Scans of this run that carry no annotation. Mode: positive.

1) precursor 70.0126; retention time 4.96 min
56.9650:100.0%
67.5099:24.2%
68.0495:3.6%

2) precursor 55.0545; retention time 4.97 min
51.0232:1.8%
53.0025:17.2%
53.0389:38.0%
55.0545:100.0%

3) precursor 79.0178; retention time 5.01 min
53.0025:13.8%
53.0388:5.4%
55.0182:5.8%
56.9650:100.0%
61.0398:2.1%
67.5100:21.9%
76.5151:24.7%

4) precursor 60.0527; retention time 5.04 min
59.9305:0.7%
59.9905:1.0%
60.0446:100.0%
60.0527:67.1%
60.0810:65.3%

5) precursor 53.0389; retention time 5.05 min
50.0155:2.9%
51.0233:8.9%
53.0389:100.0%

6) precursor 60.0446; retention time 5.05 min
54.0059:0.6%
60.0446:100.0%

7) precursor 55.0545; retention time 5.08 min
53.0026:16.9%
53.0389:36.8%
55.0545:100.0%

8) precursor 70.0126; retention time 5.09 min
53.0388:2.0%
53.8762:2.3%
56.9651:100.0%
67.5100:19.8%
68.0496:2.9%

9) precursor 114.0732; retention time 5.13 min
68.0496:2.1%
72.0808:8.0%
72.9371:100.0%
73.0468:7.8%
86.0712:2.4%
90.9476:66.1%
91.0573:31.3%
108.9582:16.3%

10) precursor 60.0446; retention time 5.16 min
60.0446:100.0%
60.0527:65.0%
60.0810:56.9%

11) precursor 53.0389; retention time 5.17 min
50.0154:2.3%
51.0233:10.0%
53.0389:100.0%

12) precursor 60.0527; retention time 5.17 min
57.0330:1.2%
60.0527:100.0%

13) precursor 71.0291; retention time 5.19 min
50.5160:9.5%
50.9444:5.2%
52.5723:5.9%
53.0025:11.7%
55.9347:10.2%
58.9980:18.4%
59.5213:100.0%
66.4600:5.1%
68.5265:55.6%
71.0291:73.9%

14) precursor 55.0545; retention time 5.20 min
50.0303:0.8%
51.0233:1.3%
53.0026:15.0%
53.0389:37.2%
55.0545:100.0%

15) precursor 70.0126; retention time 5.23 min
56.9650:100.0%
58.5049:2.5%
60.4165:2.3%
67.5099:17.1%

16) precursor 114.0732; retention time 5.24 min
68.0495:2.3%
72.0807:7.8%
72.9371:100.0%
73.0467:7.0%
86.0713:2.8%
90.9476:65.5%
91.0573:31.8%
108.9582:16.8%

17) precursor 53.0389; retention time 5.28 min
50.0154:3.2%
51.0233:8.6%
53.0389:100.0%

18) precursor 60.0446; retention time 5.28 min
60.0446:100.0%
60.0527:64.2%
60.0810:61.6%

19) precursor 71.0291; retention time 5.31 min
50.8517:5.3%
54.0461:6.9%
54.9648:6.2%
55.9345:8.5%
56.9651:8.1%
58.9981:16.7%
59.5213:100.0%
60.0221:5.4%
68.5264:50.0%
71.0292:60.4%

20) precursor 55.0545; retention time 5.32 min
51.0232:1.0%
53.0025:15.6%
53.0389:38.8%
55.0545:100.0%

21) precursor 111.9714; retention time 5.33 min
58.0290:3.6%
68.0496:2.7%
70.9418:16.8%
75.9948:79.5%
77.0026:37.4%
88.9522:9.2%
95.0240:2.6%
106.9628:3.5%
107.0008:2.4%
111.9715:100.0%

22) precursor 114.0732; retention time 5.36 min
72.0808:7.9%
72.9371:100.0%
73.0468:8.0%
75.9948:11.7%
77.0026:5.8%
77.9919:10.7%
78.9997:5.3%
90.9476:65.3%
91.0573:32.7%
108.9582:16.3%

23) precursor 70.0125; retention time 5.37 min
52.9717:2.1%
56.9650:100.0%
58.5048:3.8%
59.9589:2.2%
61.5856:2.0%
67.5099:18.5%

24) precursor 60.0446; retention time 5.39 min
60.0446:100.0%
60.0527:68.0%
60.0810:53.8%

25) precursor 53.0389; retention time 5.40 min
50.0154:2.1%
51.0232:8.7%
53.0389:100.0%

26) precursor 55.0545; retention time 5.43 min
51.0233:1.8%
53.0026:16.7%
53.0389:39.2%
55.0545:100.0%

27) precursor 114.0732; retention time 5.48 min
68.0495:2.4%
72.0807:8.0%
72.9371:100.0%
73.0467:7.4%
86.0714:2.3%
90.9476:63.0%
91.0572:35.4%
108.9582:17.1%

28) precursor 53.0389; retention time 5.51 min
50.0155:2.6%
51.0233:8.2%
53.0389:100.0%

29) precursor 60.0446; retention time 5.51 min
52.9634:0.7%
54.0057:0.8%
60.0446:100.0%

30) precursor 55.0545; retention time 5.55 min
51.0232:1.8%
53.0025:15.1%
53.0389:34.7%
55.0545:100.0%

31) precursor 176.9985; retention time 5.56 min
53.9922:16.8%
63.9764:24.5%
81.0026:3.1%
90.9869:3.1%
105.9979:3.7%
128.9505:3.4%
131.9771:3.3%
133.9929:100.0%
146.9609:3.3%
176.9985:42.4%

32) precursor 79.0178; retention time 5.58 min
50.9814:9.3%
53.0025:11.7%
53.0389:8.2%
55.0181:4.0%
56.9650:100.0%
58.5049:3.0%
60.9869:2.1%
67.5099:22.5%
76.5151:27.8%
79.0174:2.2%

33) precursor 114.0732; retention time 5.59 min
68.0496:2.8%
72.0808:10.5%
72.9371:100.0%
73.0468:9.5%
86.0713:2.6%
90.9476:64.8%
91.0572:40.1%
108.9582:17.0%

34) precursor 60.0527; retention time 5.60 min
60.0098:0.7%
60.0446:100.0%
60.0527:69.4%
60.0810:64.2%

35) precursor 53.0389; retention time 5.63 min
50.0155:2.1%
51.0233:7.7%
53.0389:100.0%

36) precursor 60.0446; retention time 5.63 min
60.0446:100.0%
60.0527:65.4%
60.0810:58.4%

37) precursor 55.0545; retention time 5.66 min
51.0233:1.8%
53.0025:15.6%
53.0389:39.3%
55.0545:100.0%

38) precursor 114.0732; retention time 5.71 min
68.0495:2.2%
72.0808:7.9%
72.9371:100.0%
73.0468:7.2%
86.0712:2.2%
90.9476:64.9%
91.0573:33.1%
108.9582:16.9%

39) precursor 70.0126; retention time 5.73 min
56.9651:100.0%
63.1433:2.4%
66.7576:2.4%
67.5099:24.0%
68.0495:2.6%

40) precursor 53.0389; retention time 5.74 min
50.0154:2.2%
51.0232:7.9%
53.0389:100.0%

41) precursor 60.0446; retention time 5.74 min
53.0330:0.8%
60.0446:100.0%

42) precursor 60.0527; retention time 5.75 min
54.0061:1.1%
60.0527:100.0%

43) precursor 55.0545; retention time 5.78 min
51.0232:1.0%
53.0025:17.0%
53.0389:36.1%
55.0545:100.0%

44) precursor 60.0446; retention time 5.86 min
60.0446:100.0%
60.0527:73.6%
60.0810:54.2%

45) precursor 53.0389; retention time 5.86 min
50.0154:1.9%
51.0233:7.9%
53.0389:100.0%

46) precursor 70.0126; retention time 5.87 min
56.5562:2.6%
56.9651:100.0%
58.5049:4.8%
67.5099:21.9%
68.0497:3.5%

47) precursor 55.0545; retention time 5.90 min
51.0233:1.3%
53.0025:14.6%
53.0389:38.9%
55.0545:100.0%

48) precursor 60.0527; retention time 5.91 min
60.0446:100.0%
60.0527:73.3%
60.0810:61.3%

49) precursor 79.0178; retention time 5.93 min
52.0312:3.3%
53.0025:11.9%
53.0389:7.1%
55.0181:6.6%
56.9651:100.0%
58.5047:3.1%
67.5099:23.8%
76.5151:28.3%
79.0213:2.3%

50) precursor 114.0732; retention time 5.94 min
72.0808:8.4%
72.9371:100.0%
73.0468:8.3%
86.0713:2.2%
90.9476:62.4%
91.0573:37.3%
108.9582:16.6%

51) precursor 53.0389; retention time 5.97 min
50.0155:2.0%
51.0233:7.8%
53.0389:100.0%

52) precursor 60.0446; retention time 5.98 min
60.0446:100.0%
60.0527:79.1%
60.0810:54.6%

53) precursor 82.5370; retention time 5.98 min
55.0545:100.0%
56.0499:4.9%
58.9981:14.4%
71.0291:66.2%
77.0083:14.7%
80.0344:45.1%
80.0575:15.3%

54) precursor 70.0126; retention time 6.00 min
56.9650:100.0%
61.6663:2.5%
67.5100:22.8%
68.0493:3.9%

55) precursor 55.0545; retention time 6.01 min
53.0025:15.2%
53.0389:34.6%
55.0545:100.0%

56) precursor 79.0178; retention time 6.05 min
51.0234:2.8%
52.0309:2.1%
53.0025:14.0%
53.0389:7.2%
55.0181:4.6%
56.9650:100.0%
58.5048:2.1%
67.5099:23.2%
76.5151:27.3%
79.0212:3.1%

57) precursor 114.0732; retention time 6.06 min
72.0807:7.3%
72.9371:100.0%
73.0467:7.9%
86.0711:2.1%
90.9476:65.5%
91.0572:33.4%
108.9581:17.1%

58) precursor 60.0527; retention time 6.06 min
53.9868:1.0%
54.0058:1.3%
60.0527:100.0%

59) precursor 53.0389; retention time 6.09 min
50.0155:1.8%
51.0233:7.2%
53.0389:100.0%

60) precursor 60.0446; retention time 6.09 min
60.0446:100.0%
60.0527:64.0%
60.0810:52.2%

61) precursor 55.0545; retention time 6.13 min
53.0025:15.7%
53.0137:2.4%
53.0389:38.0%
55.0545:100.0%

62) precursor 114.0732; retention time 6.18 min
68.0496:2.7%
72.0807:10.0%
72.9371:100.0%
73.0467:9.9%
86.0711:3.1%
90.9476:63.9%
91.0573:41.6%
108.9581:16.6%

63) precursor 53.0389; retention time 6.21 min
50.0155:2.4%
51.0232:6.9%
53.0389:100.0%

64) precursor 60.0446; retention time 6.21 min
59.9308:0.7%
60.0446:100.0%
60.0527:63.6%
60.0810:38.9%

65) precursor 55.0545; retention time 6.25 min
51.0236:1.1%
53.0026:16.0%
53.0389:33.1%
55.0545:100.0%

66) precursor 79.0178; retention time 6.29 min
52.0311:6.4%
53.0025:23.8%
53.0389:5.4%
55.0181:7.9%
56.9651:100.0%
58.5048:4.6%
67.5100:22.5%
74.9755:2.3%
76.5152:27.3%

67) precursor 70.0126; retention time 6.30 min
53.0389:2.3%
53.7154:2.0%
55.0405:2.4%
56.9651:100.0%
58.5049:2.8%
60.6948:2.7%
67.5099:28.4%
68.0496:3.1%

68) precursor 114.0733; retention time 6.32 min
68.0495:2.2%
72.0808:7.6%
72.9371:100.0%
73.0468:6.8%
90.9476:66.2%
91.0573:28.3%
108.9582:16.3%

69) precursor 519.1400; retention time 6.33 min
179.0062:10.1%
196.0330:7.9%
211.0323:11.8%
222.0117:12.3%
254.0108:3.3%
254.0378:100.0%
271.0653:23.1%

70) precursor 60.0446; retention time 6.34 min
59.9904:0.7%
60.0446:100.0%
60.0527:39.5%
60.0810:43.9%

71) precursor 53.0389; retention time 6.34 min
50.0154:1.4%
51.0233:8.2%
53.0389:100.0%

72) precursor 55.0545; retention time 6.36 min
51.0233:1.2%
53.0026:14.8%
53.0389:35.5%
55.0546:100.0%

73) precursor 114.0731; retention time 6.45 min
72.0807:6.2%
72.9371:100.0%
73.0467:6.4%
90.9476:64.1%
91.0572:26.4%
108.9581:17.7%

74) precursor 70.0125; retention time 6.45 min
56.9650:100.0%
57.8092:2.4%
67.5099:25.3%

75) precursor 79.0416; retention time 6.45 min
52.0311:6.8%
53.0025:34.1%
53.0389:5.3%
55.0181:12.0%
56.9650:100.0%
58.5046:3.7%
67.5099:21.3%
76.5150:28.1%
79.0416:70.0%

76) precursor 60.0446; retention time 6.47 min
60.0446:100.0%
60.0527:20.7%
60.0810:35.5%

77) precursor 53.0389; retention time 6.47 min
50.0155:2.7%
51.0232:9.5%
53.0389:100.0%

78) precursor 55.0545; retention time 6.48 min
51.0232:1.0%
53.0025:15.0%
53.0389:34.5%
55.0545:100.0%

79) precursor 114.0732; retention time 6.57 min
72.0808:6.2%
72.9371:100.0%
73.0468:5.8%
90.9476:63.2%
91.0573:25.1%
108.9582:16.7%

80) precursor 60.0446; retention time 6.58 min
60.0446:100.0%
60.0527:17.9%
60.0810:32.5%

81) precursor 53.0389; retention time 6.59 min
50.0155:2.5%
51.0232:9.0%
53.0389:100.0%

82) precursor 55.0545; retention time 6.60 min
51.0232:1.2%
53.0025:14.3%
53.0389:34.6%
55.0545:100.0%

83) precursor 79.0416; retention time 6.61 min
52.0311:8.7%
53.0025:37.6%
53.0389:6.0%
55.0181:10.8%
56.9650:100.0%
58.5047:4.4%
67.5100:26.8%
74.9752:2.2%
76.5151:25.7%
79.0416:71.6%

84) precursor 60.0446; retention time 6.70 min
60.0446:100.0%
60.0810:23.7%

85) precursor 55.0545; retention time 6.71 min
51.0233:2.0%
53.0025:16.1%
53.0389:36.2%
55.0545:100.0%

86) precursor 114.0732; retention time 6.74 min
72.0808:5.5%
72.9371:100.0%
73.0468:6.1%
90.9476:66.3%
91.0573:25.6%
108.9582:15.8%

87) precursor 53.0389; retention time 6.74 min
50.0155:2.5%
51.0233:9.1%
53.0389:100.0%

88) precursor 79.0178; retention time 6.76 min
52.0311:5.3%
53.0025:41.4%
53.0389:3.4%
53.9977:2.0%
55.0181:12.0%
56.9651:100.0%
58.5049:2.3%
67.5100:21.5%
76.5151:24.9%

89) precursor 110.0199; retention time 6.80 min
54.8984:7.4%
63.9583:6.6%
82.0650:20.1%
86.9928:19.7%
87.0040:100.0%
96.0092:18.8%
97.9836:9.5%
100.0243:34.4%
105.0033:75.8%

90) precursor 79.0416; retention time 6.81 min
51.0232:2.6%
52.0311:9.3%
53.0025:47.0%
53.0389:4.5%
55.0181:15.3%
56.9650:97.8%
67.5099:21.1%
71.0129:2.2%
76.5151:22.8%
79.0416:100.0%

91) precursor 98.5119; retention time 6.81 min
56.9424:3.3%
56.9650:12.2%
68.0495:3.3%
70.0651:100.0%
71.0493:3.3%
71.0685:5.7%
72.9371:5.2%
87.0040:5.3%
90.9476:2.0%

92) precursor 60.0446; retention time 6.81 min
60.0446:100.0%
60.0810:24.1%

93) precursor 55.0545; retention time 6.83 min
51.0232:1.9%
53.0025:14.2%
53.0389:35.2%
55.0545:100.0%

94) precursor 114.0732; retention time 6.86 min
72.0808:5.4%
72.9371:100.0%
73.0467:5.8%
90.9476:67.9%
91.0572:28.3%
108.9581:16.9%

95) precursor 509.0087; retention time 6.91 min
72.0200:4.1%
185.1367:5.3%
213.0744:30.3%
241.0805:100.0%
273.0519:10.1%
286.0781:39.7%
290.0555:8.6%
334.0440:45.3%
362.0390:67.4%

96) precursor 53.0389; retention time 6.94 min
50.0154:1.9%
51.0233:9.0%
53.0389:100.0%

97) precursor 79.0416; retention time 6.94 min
51.0234:2.7%
52.0311:11.4%
53.0025:45.6%
53.0389:3.0%
55.0181:15.1%
56.9650:97.6%
58.5046:2.7%
67.5100:25.8%
76.5151:22.8%
79.0416:100.0%

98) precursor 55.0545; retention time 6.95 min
51.0232:1.1%
53.0025:14.8%
53.0389:34.2%
55.0545:100.0%

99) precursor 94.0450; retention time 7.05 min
53.0389:19.5%
62.9965:7.6%
71.0290:100.0%
71.9742:7.6%
80.0345:54.1%

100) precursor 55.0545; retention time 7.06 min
51.0233:1.5%
53.0025:14.2%
53.0389:30.2%
55.0545:100.0%

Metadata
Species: Homo sapiens
Material: cord serum
Method: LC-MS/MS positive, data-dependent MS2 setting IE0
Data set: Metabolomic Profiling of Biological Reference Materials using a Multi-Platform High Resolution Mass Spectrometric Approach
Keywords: Metabolomics, Biofluid
